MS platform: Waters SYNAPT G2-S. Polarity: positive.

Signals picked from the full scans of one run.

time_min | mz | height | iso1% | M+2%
0.12 | 74.097 | 1.3e3 | - | -
0.14 | 448.824 | 1.9e3 | - | -
0.16 | 516.818 | 1.5e3 | - | -
0.17 | 164.980 | 1.7e3 | - | -
0.17 | 258.897 | 1.6e3 | - | -
0.17 | 205.068 | 1.4e3 | - | -
0.17 | 247.930 | 1.3e3 | - | -
0.21 | 284.933 | 2.3e3 | - | -
0.23 | 416.840 | 2.9e3 | - | -
0.23 | 229.893 | 1.3e3 | - | -
0.23 | 163.112 | 1.2e3 | - | -
0.24 | 173.028 | 1.2e3 | - | -
0.26 | 568.786 | 1.5e3 | - | -
0.26 | 546.804 | 1.3e3 | - | -
0.29 | 150.966 | 3.0e3 | - | -
0.29 | 430.855 | 1.9e3 | - | -
0.33 | 257.035 | 2.5e4 | - | -
0.36 | 567.097 | 9.3e3 | - | -
0.36 | 273.742 | 7.1e3 | - | -
0.36 | 643.254 | 6.5e3 | - | -
0.36 | 273.326 | 5.2e3 | - | -
0.36 | 273.632 | 5.2e3 | - | -
0.36 | 273.589 | 4.9e3 | - | -
0.36 | 273.724 | 4.1e3 | - | -
0.36 | 363.093 | 3.8e3 | - | -
0.38 | 351.108 | 6.5e4 | 20 | 9
0.38 | 321.121 | 6.3e4 | 21 | -
0.38 | 601.268 | 5.9e4 | 36 | 26
0.38 | 289.131 | 3.7e4 | 18 | -
0.38 | 369.121 | 3.3e4 | 22 | 8
0.38 | 193.097 | 2.0e4 | 15 | 28
0.38 | 179.118 | 1.9e4 | 18 | -
0.38 | 161.071 | 1.5e4 | - | -
0.38 | 415.117 | 1.3e4 | 24 | -
0.38 | 419.085 | 1.3e4 | 19 | -
0.38 | 233.060 | 1.2e4 | - | -
0.38 | 231.074 | 1.1e4 | - | -
0.38 | 361.173 | 1.0e4 | - | -
0.38 | 135.056 | 9.4e3 | - | -
0.38 | 555.262 | 8.9e3 | 32 | -
